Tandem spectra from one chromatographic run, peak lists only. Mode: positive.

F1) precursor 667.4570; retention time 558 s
- 665.5160/44
- 665.0095/100
- 664.6010/4
- 664.5075/89
- 658.9741/4
- 658.4781/3
- 656.9861/5
- 656.4937/11
- 655.9991/15
- 365.1333/4
- 348.2913/3
- 299.7308/3
- 298.7440/5
- 269.7168/4
- 234.1758/4
- 233.1732/5
- 231.1917/4
- 231.1333/4
- 175.1298/4
- 173.1506/9
- 117.0880/9
- 115.1105/10

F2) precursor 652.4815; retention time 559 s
- 649.4640/5
- 401.2244/5
- 382.2561/6
- 381.2516/5
- 380.2511/11
- 379.2460/17
- 365.1351/5
- 362.2397/9
- 361.2334/25
- 351.2473/6
- 343.2237/6
- 338.1049/33
- 337.1029/100
- 279.1526/6
- 269.7173/7
- 267.1579/4
- 192.9429/4
- 173.1516/16
- 163.1125/4
- 123.1198/4
- 115.1114/11
- 111.0753/6

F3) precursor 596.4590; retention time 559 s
- 594.4714/9
- 593.4571/10
- 296.1906/8
- 295.1878/100
- 293.1678/10
- 278.1837/11
- 277.1769/19
- 259.1686/12
- 213.1115/21
- 209.1144/9
- 199.1168/8
- 195.1006/14
- 184.1016/20
- 183.1000/37
- 153.0909/20
- 149.0937/11
- 139.1081/13
- 139.0709/11
- 137.0892/13
- 125.0953/17
- 125.0586/9
- 105.0648/10

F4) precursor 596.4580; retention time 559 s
- 594.4205/9
- 365.1376/6
- 297.1951/6
- 296.1909/37
- 295.1882/100
- 277.1779/35
- 259.1649/5
- 246.1532/6
- 241.1479/7
- 213.1079/14
- 196.1056/7
- 195.0988/21
- 183.1004/45
- 169.0874/9
- 167.1068/10
- 153.0873/7
- 145.0995/7
- 129.0532/9
- 125.0576/6
- 109.1005/10
- 109.0650/5
- 107.0822/6

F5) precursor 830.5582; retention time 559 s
- 828.6036/42
- 827.6341/42
- 827.5912/62
- 814.5746/75
- 813.5729/69
- 709.4102/37
- 699.4497/33
- 669.4224/100
- 563.3595/40
- 543.2784/35
- 541.3656/68
- 509.3053/33
- 473.3210/53
- 342.2690/68
- 341.2629/59
- 327.2566/40
- 255.1928/58
- 233.1871/33
- 155.1081/33
- 129.0539/70
- 115.1214/35
- 111.0416/70

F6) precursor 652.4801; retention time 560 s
- 650.4922/5
- 650.4470/5
- 649.4721/4
- 637.5123/4
- 412.3730/4
- 411.3696/4
- 379.2462/14
- 361.2338/14
- 338.1071/20
- 337.1021/100
- 297.1636/5
- 289.2591/3
- 267.1594/6
- 235.1342/3
- 233.1673/5
- 223.1274/4
- 183.1089/3
- 173.1483/6
- 151.1096/3
- 117.0897/5
- 115.1112/5
- 111.0779/3

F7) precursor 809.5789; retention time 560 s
- 807.5494/44
- 801.6037/21
- 791.5979/21
- 748.6445/20
- 643.9459/21
- 601.4296/26
- 550.4600/25
- 509.3104/21
- 499.3362/34
- 421.3235/20
- 398.1451/20
- 366.1691/26
- 365.1361/48
- 362.1664/21
- 284.2600/25
- 283.2588/100
- 175.1325/34
- 135.1772/20
- 133.1048/21
- 118.0916/27
- 117.0905/47
- 115.1097/51

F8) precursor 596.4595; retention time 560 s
- 412.3649/9
- 411.3562/15
- 296.1907/26
- 295.1875/100
- 293.1729/10
- 277.1792/42
- 260.1678/5
- 259.1646/7
- 243.1683/10
- 213.1071/15
- 211.0955/6
- 196.1033/7
- 195.0999/17
- 184.0989/9
- 183.1038/13
- 169.0845/7
- 167.1030/9
- 153.0886/7
- 139.1087/6
- 125.0945/19
- 111.0794/6
- 108.0872/6

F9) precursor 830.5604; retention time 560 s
- 828.6279/53
- 828.1236/91
- 827.5860/61
- 815.5576/51
- 813.5704/53
- 709.4010/41
- 688.4288/41
- 687.4370/89
- 669.4249/47
- 541.3712/60
- 415.2297/56
- 365.1367/61
- 342.2711/69
- 341.2680/100
- 327.2495/60
- 309.2733/46
- 272.1890/40
- 255.1915/79
- 215.1250/51
- 147.0615/41
- 129.0523/64
- 101.0618/79

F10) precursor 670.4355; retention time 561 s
- 668.4869/23
- 667.9884/41
- 667.4859/100
- 667.1251/4
- 666.9867/87
- 662.1955/3
- 659.4960/3
- 658.9814/7
- 658.4765/3
- 655.4695/4
- 423.9679/3
- 353.0978/3
- 347.2864/4
- 309.2789/4
- 233.1719/3
- 231.1931/4
- 173.1494/9
- 115.1114/4

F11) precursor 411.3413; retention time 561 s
- 409.3509/30
- 395.2900/18
- 392.3979/20
- 377.1969/31
- 324.0540/17
- 273.1668/18
- 273.0425/20
- 251.1651/18
- 243.9497/19
- 237.2486/20
- 225.1723/18
- 217.1218/19
- 214.1585/17
- 210.1507/20
- 177.0888/100
- 165.1272/18
- 145.1016/19
- 121.0963/18
- 107.9644/20
- 107.0480/21
- 106.0751/23
- 93.0678/17

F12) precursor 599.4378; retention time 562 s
- 413.3632/7
- 412.3628/27
- 411.3596/100
- 365.1308/2
- 317.1698/4
- 296.1924/4
- 295.1862/13
- 277.1771/6
- 259.1670/3
- 223.1457/2
- 214.1236/2
- 195.0983/3
- 173.1301/2
- 167.1053/4
- 157.0973/3
- 149.0951/2
- 125.0929/4
- 123.1148/3
- 121.0992/2
- 109.0997/2
- 107.0909/2
- 106.0711/2

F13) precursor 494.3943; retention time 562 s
- 479.3643/10
- 365.1364/11
- 297.2764/11
- 272.9933/9
- 194.1249/26
- 193.1202/100
- 176.1161/14
- 175.1092/45
- 163.0720/15
- 157.1003/13
- 148.1199/9
- 147.1105/14
- 146.0746/9
- 141.1075/9
- 135.0916/9
- 134.1021/10
- 133.0999/27
- 121.0723/9
- 119.0833/15
- 105.0684/16
- 105.0314/9
- 99.0422/18

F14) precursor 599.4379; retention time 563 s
- 599.4398/2
- 441.3694/1
- 413.3659/5
- 412.3633/24
- 411.3594/100
- 365.1319/3
- 297.1973/2
- 296.1900/4
- 295.1886/11
- 280.2381/2
- 277.1782/2
- 259.1673/2
- 257.1901/2
- 216.1562/2
- 211.1549/1
- 195.1010/3
- 157.0985/2
- 151.1107/2
- 135.1149/2
- 109.1015/2
- 107.0830/2
- 105.0681/2

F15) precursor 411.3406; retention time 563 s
- 377.1771/48
- 376.2510/48
- 364.3188/43
- 359.2590/50
- 353.3184/50
- 295.2650/48
- 273.1741/46
- 273.0328/76
- 259.1660/46
- 216.9140/50
- 196.1263/54
- 191.1877/46
- 177.0831/74
- 151.1497/50
- 133.0612/50
- 129.0510/41
- 123.0426/43
- 122.0631/46
- 107.0850/48
- 105.0375/100
- 95.0461/43
- 90.9738/46

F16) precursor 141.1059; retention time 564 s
- 123.0844/10
- 121.0395/11
- 112.0854/100
- 100.1106/11
- 100.0629/11
- 98.0669/17
- 80.9181/8

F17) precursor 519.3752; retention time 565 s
- 517.3679/28
- 516.8651/29
- 506.4471/41
- 377.1917/32
- 365.1353/31
- 348.7810/25
- 337.1018/24
- 323.2958/54
- 263.1610/99
- 249.1253/26
- 233.0322/25
- 221.1567/24
- 219.1343/44
- 209.1344/26
- 201.1417/23
- 181.9470/25
- 181.9011/23
- 177.0898/100
- 171.0867/23
- 164.0762/23
- 163.0729/81
- 127.0755/26

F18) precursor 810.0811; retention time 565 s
- 807.8411/8
- 807.6575/9
- 807.5716/11
- 807.5234/20
- 806.6741/22
- 791.7828/8
- 791.5689/9
- 644.4905/8
- 438.7624/8
- 377.1899/8
- 341.2696/12
- 337.0838/8
- 311.2133/11
- 307.1930/15
- 285.2675/11
- 284.2634/11
- 283.2597/100
- 173.1518/10
- 135.1008/8
- 116.1134/8
- 115.1109/16
- 99.0432/8

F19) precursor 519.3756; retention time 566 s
- 517.3777/23
- 516.3295/16
- 435.3723/17
- 365.1353/28
- 321.1793/16
- 267.1936/20
- 265.1678/17
- 264.1651/16
- 263.2500/16
- 263.1607/88
- 221.1420/17
- 203.1374/21
- 178.0965/18
- 177.1308/18
- 177.0897/100
- 177.0461/16
- 159.1152/17
- 149.0937/20
- 139.0697/16
- 135.1125/16
- 123.0800/17
- 105.0349/17

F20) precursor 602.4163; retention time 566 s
- 600.4246/15
- 599.4398/13
- 582.8186/10
- 365.1305/31
- 345.1962/16
- 327.8516/12
- 325.2182/11
- 318.1768/15
- 317.1701/100
- 305.1684/9
- 296.1982/19
- 291.1829/9
- 289.1324/10
- 277.1612/10
- 263.1629/11
- 259.1692/10
- 256.8443/11
- 245.1561/11
- 240.2314/10
- 225.1096/10
- 151.1081/10
- 97.0588/9

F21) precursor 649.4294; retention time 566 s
- 647.4781/12
- 647.4454/4
- 646.4661/4
- 547.3810/4
- 380.2505/5
- 379.2454/20
- 365.1311/4
- 361.2346/10
- 347.1790/4
- 343.2210/5
- 339.1068/7
- 338.1054/24
- 337.7968/5
- 337.1024/100
- 307.2001/4
- 284.2796/4
- 217.0691/4
- 153.0917/4
- 133.1002/4
- 127.0756/7
- 116.0802/4
- 112.0923/4

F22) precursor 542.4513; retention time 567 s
- 540.4073/10
- 506.4986/8
- 383.3102/7
- 359.2777/6
- 233.1151/7
- 227.1906/6
- 212.1342/21
- 211.1313/100
- 201.2405/6
- 195.1365/30
- 194.1294/8
- 193.1177/36
- 175.1085/8
- 149.0937/7
- 147.1169/6
- 135.0778/7
- 133.0991/17
- 129.0509/7
- 113.0571/10
- 101.0557/6
- 101.0258/10
- 99.0437/6

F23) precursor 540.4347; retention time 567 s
- 538.5481/4
- 493.4095/4
- 337.1029/4
- 226.9467/4
- 212.1353/18
- 211.1309/100
- 196.1423/5
- 195.1374/21
- 193.1197/35
- 176.1209/5
- 175.1094/12
- 159.1127/6
- 157.1003/7
- 147.1170/4
- 133.0996/20
- 129.0525/4
- 124.0436/4
- 119.0838/4
- 113.0590/7
- 111.0770/4
- 108.0885/4
- 99.0433/9

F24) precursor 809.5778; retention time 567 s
- 807.8529/17
- 807.6525/31
- 807.5915/21
- 806.6561/17
- 488.8976/17
- 377.1933/16
- 365.1314/24
- 335.1856/17
- 307.2596/31
- 299.7262/17
- 285.2664/50
- 284.2638/22
- 283.2593/100
- 241.1352/16
- 231.1924/46
- 175.1340/39
- 174.1566/26
- 173.1506/41
- 151.0764/19
- 117.0884/27
- 115.1075/24
- 108.0542/17

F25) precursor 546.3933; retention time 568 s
- 543.8795/41
- 543.3883/37
- 536.8546/37
- 380.8619/39
- 372.2547/37
- 337.1022/70
- 324.8813/50
- 280.2680/35
- 271.1994/35
- 263.1565/39
- 261.1507/35
- 259.9219/37
- 234.1232/56
- 233.1148/100
- 227.9464/35
- 225.1813/41
- 212.1788/52
- 199.1616/39
- 177.1096/48
- 175.1360/50
- 161.0976/46
- 120.0877/41

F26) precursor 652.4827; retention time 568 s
- 650.4577/10
- 649.4614/8
- 621.4824/5
- 381.2551/4
- 380.2500/13
- 379.2465/27
- 361.2343/12
- 338.1064/26
- 337.1027/100
- 309.2805/5
- 297.1655/9
- 279.1512/5
- 270.2148/6
- 267.1579/7
- 259.1596/6
- 234.1759/4
- 188.1512/4
- 177.0858/5
- 147.1183/5
- 112.0902/5
- 97.0980/4
- 97.0608/5

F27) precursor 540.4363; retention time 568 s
- 538.4257/11
- 523.4162/14
- 495.8326/7
- 495.3791/7
- 384.9312/8
- 273.1740/7
- 267.1482/7
- 249.1788/7
- 227.1996/10
- 212.1323/32
- 211.1310/100
- 195.1329/25
- 194.1239/11
- 194.0768/7
- 193.1188/57
- 175.1085/16
- 153.1656/7
- 135.0778/7
- 128.0591/7
- 119.0811/7
- 99.0410/7
- 91.0553/7

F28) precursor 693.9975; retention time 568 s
- 692.4534/55
- 692.3746/53
- 691.5245/87
- 685.5180/100
- 661.4973/48
- 534.8204/48
- 430.2875/65
- 371.2198/43
- 359.2253/45
- 353.0903/43
- 337.1002/68
- 265.1405/43
- 259.1788/45
- 244.0926/43
- 235.0641/43
- 212.1731/50
- 174.1602/52
- 173.1542/63
- 137.1119/52
- 115.1093/93
- 115.0747/43
- 107.9653/50

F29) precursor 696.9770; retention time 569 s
- 695.1885/10
- 695.0362/54
- 694.5318/65
- 694.2090/10
- 694.0313/98
- 693.5258/100
- 687.5150/10
- 685.0091/23
- 661.5293/10
- 429.2861/11
- 399.2687/10
- 365.1281/17
- 313.1747/10
- 279.1541/11
- 272.1989/12
- 269.7215/10
- 238.1652/11
- 212.1760/12
- 173.1488/18
- 147.1146/10
- 117.0909/10
- 115.1114/23

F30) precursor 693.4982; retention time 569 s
- 690.5465/26
- 688.4924/28
- 687.9955/31
- 687.5029/33
- 685.5253/100
- 685.0219/61
- 381.1061/26
- 377.2318/30
- 365.1264/27
- 359.2515/24
- 351.1263/28
- 327.7582/37
- 309.2796/45
- 298.7496/24
- 291.2204/25
- 289.2390/33
- 278.2149/29
- 185.1309/25
- 173.1529/98
- 119.0872/23
- 117.0889/54
- 115.1098/39

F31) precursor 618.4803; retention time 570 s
- 618.4848/10
- 616.4611/14
- 615.4526/8
- 574.4925/8
- 559.4810/9
- 553.4075/8
- 411.3645/7
- 396.3659/34
- 395.3665/100
- 365.1367/10
- 359.2191/8
- 337.0965/12
- 278.1386/8
- 275.1658/7
- 226.9720/7
- 213.1550/8
- 177.0779/7
- 159.1170/8
- 157.0970/7
- 145.1008/10
- 133.0957/9
- 107.9621/7

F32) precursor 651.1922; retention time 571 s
- 649.4647/12
- 645.9810/3
- 634.4160/3
- 633.4404/3
- 619.4766/4
- 512.3995/3
- 511.3905/8
- 429.2902/3
- 362.8934/3
- 339.1111/3
- 338.1051/17
- 337.1019/100
- 335.1857/3
- 333.2351/3
- 312.2880/3
- 311.2923/15
- 307.1522/3
- 177.0899/12
- 175.1308/3
- 149.0889/3
- 147.0784/5
- 111.0757/2

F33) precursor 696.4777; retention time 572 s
- 694.5319/40
- 694.0316/95
- 693.5299/100
- 693.0153/3
- 688.9986/4
- 687.4945/4
- 686.0215/4
- 685.5153/12
- 685.0172/9
- 659.4821/3
- 388.2795/3
- 387.2702/3
- 381.1081/5
- 301.2151/3
- 269.7153/3
- 231.1906/6
- 223.1245/3
- 175.1302/6
- 173.1511/7
- 117.0924/5
- 116.1145/3
- 115.1100/6

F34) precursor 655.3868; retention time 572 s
- 652.9935/15
- 651.5185/16
- 637.4918/20
- 620.5067/15
- 525.4319/14
- 379.2414/17
- 351.2027/16
- 339.1084/30
- 338.1061/100
- 337.1013/79
- 332.0156/14
- 327.0854/14
- 325.2076/18
- 311.2558/16
- 309.2789/21
- 243.2052/15
- 202.1300/19
- 177.0870/28
- 155.1082/14
- 135.0825/14
- 106.0650/19
- 105.0294/16

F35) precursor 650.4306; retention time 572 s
- 647.4779/3
- 633.4416/6
- 377.1904/14
- 365.1410/4
- 363.2101/3
- 339.1097/6
- 338.1044/20
- 337.1027/100
- 324.9567/3
- 313.2970/3
- 312.2934/12
- 311.2905/29
- 306.8867/3
- 255.2323/4
- 209.1174/4
- 178.0914/9
- 177.0897/24
- 165.1043/3
- 127.0711/3
- 111.0423/3
- 109.0983/3
- 105.0329/9

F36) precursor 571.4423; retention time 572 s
- 569.4030/8
- 568.5750/6
- 489.4122/7
- 439.8212/6
- 413.3666/12
- 412.3649/22
- 411.3589/100
- 395.3772/6
- 393.3603/6
- 383.3221/6
- 337.1006/9
- 269.2404/11
- 215.1286/7
- 213.1676/7
- 201.1278/6
- 185.1309/6
- 158.9624/6
- 139.0721/6
- 133.0957/6
- 133.0636/7
- 108.0501/6
- 95.0829/6

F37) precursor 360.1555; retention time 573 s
- 313.1915/1
- 313.1633/2
- 309.2177/1
- 295.1865/1
- 280.2348/1
- 245.8415/1
- 221.1185/1
- 211.0943/1
- 209.1116/1
- 165.0813/1
- 164.0773/10
- 163.0739/100
- 149.0561/2
- 147.0784/1
- 135.0478/2
- 123.0426/2
- 106.0388/3
- 105.0319/28
- 104.9540/1

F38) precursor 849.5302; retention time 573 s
- 847.6403/77
- 846.6348/53
- 724.4429/53
- 723.4258/68
- 590.8380/47
- 577.3582/53
- 533.4050/100
- 521.4110/44
- 502.8879/40
- 419.2409/40
- 415.2083/44
- 365.8764/46
- 342.2660/53
- 335.0001/42
- 283.2561/53
- 270.1463/40
- 258.9933/46
- 231.1696/42
- 229.1939/42
- 197.9711/42
- 163.1456/40
- 133.1003/42

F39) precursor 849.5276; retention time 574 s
- 846.6141/47
- 845.6315/63
- 829.5991/42
- 726.4321/37
- 724.4278/70
- 723.4296/100
- 698.4669/38
- 533.4081/50
- 451.2396/48
- 368.9517/37
- 342.2677/52
- 311.2837/37
- 291.1456/38
- 268.0588/38
- 262.9404/37
- 244.1672/40
- 243.1714/42
- 201.1672/40
- 129.1504/35
- 129.0555/50
- 109.1003/45
- 101.0588/38

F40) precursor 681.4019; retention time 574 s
- 678.9970/3
- 663.4670/3
- 368.1488/2
- 367.1399/4
- 366.1364/34
- 365.1903/3
- 365.1340/100
- 347.2820/3
- 339.3167/3
- 339.1107/4
- 338.3081/4
- 338.1064/16
- 337.3088/2
- 337.1018/52
- 309.2770/3
- 233.1674/3
- 214.1555/2
- 213.1066/2
- 210.0643/3
- 173.1517/4
- 119.0842/2
- 95.0810/4

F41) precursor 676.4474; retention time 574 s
- 673.4955/3
- 659.4498/5
- 466.3458/3
- 377.1902/6
- 375.1758/3
- 368.3142/3
- 366.1369/18
- 365.1335/100
- 351.2622/3
- 338.3120/7
- 338.1035/10
- 337.3070/14
- 337.1018/55
- 332.2546/2
- 309.2747/2
- 305.1476/3
- 283.2652/4
- 231.2058/2
- 178.0886/4
- 177.0892/15
- 173.1468/4
- 105.0327/4

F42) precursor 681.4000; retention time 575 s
- 679.5409/4
- 679.0102/4
- 678.5097/3
- 678.4637/3
- 439.2017/3
- 377.2362/3
- 367.1374/9
- 366.3592/3
- 366.1364/37
- 365.1336/100
- 339.1087/4
- 338.1038/22
- 337.1016/48
- 328.1971/3
- 233.1720/3
- 231.1907/4
- 227.1665/3
- 207.1295/3
- 173.1534/4
- 149.1349/3
- 117.0891/4
- 115.1067/3

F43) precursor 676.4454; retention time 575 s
- 674.5167/3
- 673.5018/4
- 424.3239/3
- 377.1947/4
- 367.1386/3
- 366.1362/13
- 365.1326/100
- 338.3086/3
- 338.1063/10
- 337.3069/6
- 337.1020/44
- 330.2642/2
- 311.2765/2
- 253.1867/2
- 241.1929/2
- 227.1978/2
- 211.1432/2
- 178.0990/3
- 177.0881/13
- 173.1513/4
- 121.0963/2
- 117.0869/3

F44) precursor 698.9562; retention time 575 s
- 697.4135/3
- 697.0102/49
- 696.5069/92
- 696.0048/100
- 695.6005/3
- 695.5410/3
- 695.0362/7
- 687.9879/4
- 601.4156/4
- 503.3620/4
- 485.3471/4
- 389.7713/3
- 387.2686/4
- 377.2290/3
- 371.2373/3
- 369.2623/5
- 365.1310/5
- 355.9202/3
- 214.1479/3
- 174.1540/5
- 173.1505/11
- 115.1096/8

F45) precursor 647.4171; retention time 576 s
- 645.4663/23
- 553.4073/6
- 541.3738/6
- 455.3316/8
- 378.3208/9
- 377.2363/12
- 365.1287/6
- 363.2493/6
- 359.2099/6
- 356.8023/6
- 343.2133/8
- 338.1063/13
- 337.1025/100
- 305.1337/6
- 303.2820/5
- 277.1711/5
- 267.1806/7
- 255.2282/5
- 213.0673/9
- 181.0445/5
- 147.1121/6
- 117.0762/6

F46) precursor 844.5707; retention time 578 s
- 844.5618/30
- 841.6722/76
- 841.6058/43
- 827.5799/49
- 787.0573/28
- 702.4469/31
- 701.4342/63
- 680.6137/30
- 556.3898/41
- 555.3831/43
- 447.1521/27
- 355.2942/33
- 341.2699/100
- 331.2478/28
- 323.2945/26
- 272.1956/31
- 215.1239/31
- 205.1941/29
- 151.1130/28
- 129.0492/37
- 111.0421/40
- 101.0564/44

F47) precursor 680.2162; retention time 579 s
- 678.5370/1
- 678.4598/1
- 677.5202/2
- 677.4871/1
- 676.5998/2
- 676.4799/1
- 368.1503/1
- 367.1399/7
- 366.1376/25
- 365.1336/100
- 339.1085/3
- 338.1046/10
- 337.1025/52

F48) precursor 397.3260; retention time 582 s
- 383.1858/70
- 383.1585/74
- 377.3222/78
- 350.0337/70
- 333.1577/85
- 319.2085/74
- 301.2910/70
- 243.9388/85
- 209.1231/81
- 177.0865/96
- 168.0835/100
- 158.9649/85
- 157.1004/70
- 146.0699/70
- 142.1131/70
- 134.1022/70
- 128.0614/74
- 125.9999/100
- 123.9387/81
- 121.0658/85
- 107.0850/89
- 107.0459/89

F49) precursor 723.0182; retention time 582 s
- 721.3173/100
- 721.2171/13
- 720.6270/38
- 720.5422/18
- 719.9949/22
- 719.5308/26
- 718.8057/13
- 659.4706/14
- 382.1098/19
- 381.1040/33
- 377.2235/14
- 337.1014/29
- 309.2631/15
- 308.2690/14
- 307.2571/17
- 283.2612/54
- 233.1720/17
- 233.0779/14
- 173.1516/46
- 117.0885/34
- 115.1075/21
- 101.0978/13

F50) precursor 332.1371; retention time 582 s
- 295.1864/9
- 278.1950/4
- 267.1677/5
- 175.9527/4
- 151.0642/4
- 150.0628/20
- 149.0580/100
- 148.8317/5
- 109.1024/5
- 105.0311/25
- 95.0868/5

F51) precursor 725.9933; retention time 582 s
- 724.0532/25
- 723.5576/52
- 723.0493/100
- 722.9108/12
- 722.6158/12
- 722.5527/92
- 719.3922/14
- 716.5166/25
- 541.8830/11
- 501.3775/11
- 433.2910/11
- 377.2220/11
- 365.1372/20
- 337.1013/22
- 250.1370/17
- 246.1502/12
- 243.9374/15
- 207.1469/11
- 197.2276/11
- 185.1336/14
- 173.1548/19
- 115.1098/24

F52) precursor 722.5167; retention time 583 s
- 720.6290/100
- 720.5243/18
- 719.6197/20
- 719.5476/48
- 719.4984/18
- 719.4266/30
- 714.5483/24
- 714.0446/27
- 499.2832/19
- 452.3471/19
- 382.2214/24
- 381.1071/23
- 365.1299/24
- 307.2585/34
- 297.0031/17
- 284.2688/18
- 283.2618/79
- 231.1921/26
- 175.1340/22
- 173.1536/56
- 117.0891/46
- 115.1087/28

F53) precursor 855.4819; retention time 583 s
- 853.7074/74
- 852.7001/100
- 852.1472/66
- 851.5621/83
- 838.5529/66
- 733.4855/86
- 511.3859/66
- 411.9052/66
- 399.1779/69
- 377.1935/63
- 371.0922/63
- 354.0814/63
- 345.1300/80
- 320.0724/66
- 311.2960/69
- 269.7184/60
- 233.1752/69
- 214.1499/60
- 177.0877/97
- 156.1823/66
- 149.1327/69
- 105.0313/60

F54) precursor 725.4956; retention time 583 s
- 723.5599/51
- 723.3245/7
- 723.0533/96
- 722.6371/7
- 722.5512/100
- 722.3256/15
- 722.0501/7
- 721.6426/7
- 721.3184/9
- 716.5215/8
- 714.5363/7
- 714.0421/11
- 685.4362/7
- 381.1156/16
- 298.7394/8
- 283.2628/9
- 272.1925/8
- 233.1722/9
- 175.1272/7
- 173.1522/22
- 117.0889/8
- 115.1101/16

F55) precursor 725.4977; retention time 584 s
- 723.5529/45
- 723.3164/4
- 723.1964/5
- 723.1750/5
- 723.0515/84
- 722.5503/100
- 722.3292/5
- 722.0272/4
- 716.5259/4
- 715.0350/6
- 714.5332/4
- 714.0292/7
- 381.1053/6
- 365.1351/4
- 338.1063/4
- 337.1041/6
- 233.1766/12
- 175.1280/8
- 174.1560/5
- 173.1516/15
- 117.0888/7
- 115.1105/13

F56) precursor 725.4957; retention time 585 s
- 723.5512/52
- 723.4307/3
- 723.0521/100
- 722.8685/4
- 722.6345/4
- 722.5504/89
- 722.3201/9
- 721.3212/5
- 716.5173/4
- 715.0362/6
- 714.5385/9
- 714.0388/5
- 429.2740/3
- 405.3110/3
- 381.1081/5
- 365.1282/4
- 298.7377/5
- 233.1721/7
- 231.1942/7
- 173.1534/15
- 117.0899/5
- 115.1115/9

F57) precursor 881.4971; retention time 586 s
- 879.7323/42
- 879.5703/51
- 879.3121/44
- 878.7303/88
- 878.6146/47
- 749.1942/54
- 736.5844/40
- 705.4569/44
- 564.4861/40
- 545.2313/44
- 529.3584/44
- 498.9186/44
- 327.7612/40
- 298.7332/47
- 243.9498/46
- 214.1556/56
- 209.1230/40
- 177.0891/100
- 173.1494/65
- 157.1078/40
- 109.0941/40
- 99.0789/39

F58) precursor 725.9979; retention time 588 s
- 724.0559/19
- 723.5549/33
- 723.0541/100
- 722.5517/49
- 719.0404/3
- 716.5214/4
- 714.5380/7
- 714.0376/6
- 382.1141/3
- 381.1086/7
- 371.2349/3
- 365.1324/5
- 359.2591/4
- 337.1025/4
- 311.2190/3
- 269.7171/3
- 233.1703/5
- 231.1925/4
- 173.1512/17
- 117.0884/11
- 115.1086/13
- 101.0958/5

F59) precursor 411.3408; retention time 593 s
- 409.4512/57
- 409.3345/45
- 366.8276/45
- 347.1049/61
- 291.1185/48
- 275.2633/45
- 262.2574/50
- 248.9059/45
- 177.0902/100
- 161.0976/77
- 149.0937/57
- 147.1121/52
- 145.0983/55
- 133.0566/45
- 132.0860/50
- 131.0848/55
- 129.9877/43
- 129.0623/48
- 128.0591/50
- 119.0941/55
- 107.0809/48
- 95.0848/43

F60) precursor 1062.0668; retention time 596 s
- 924.9144/6
- 911.3057/8
- 897.1726/5
- 885.6983/8
- 874.3214/6
- 808.7739/5
- 767.6728/6
- 607.0888/6
- 575.2786/6
- 499.8692/8
- 498.6565/5
- 468.1618/7
- 435.2173/6
- 399.0858/5
- 283.0607/5
- 232.9230/5
- 142.1129/16
- 141.1116/100
- 136.9047/5
- 113.0870/9
- 112.0850/17
- 91.0553/6

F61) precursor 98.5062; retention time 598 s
- 90.0061/100
- 89.0084/87

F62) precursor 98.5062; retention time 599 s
- 89.0047/100

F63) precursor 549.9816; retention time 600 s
- 540.4919/18
- 540.0112/21
- 539.5040/27
- 538.9979/23
- 538.4973/100
- 538.0041/14
- 537.4974/13
- 529.4844/14
- 527.4814/29
- 527.1462/11
- 526.9914/83
- 525.9888/10
- 521.8780/10
- 517.9767/12
- 508.9789/12
- 506.3753/11
- 483.9641/11
- 414.9809/11
- 385.4537/10
- 319.9367/10
- 133.9686/12
- 115.9577/23

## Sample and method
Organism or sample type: Homo sapiens
Instrument: maXis
Sample: material: skin swab
Study: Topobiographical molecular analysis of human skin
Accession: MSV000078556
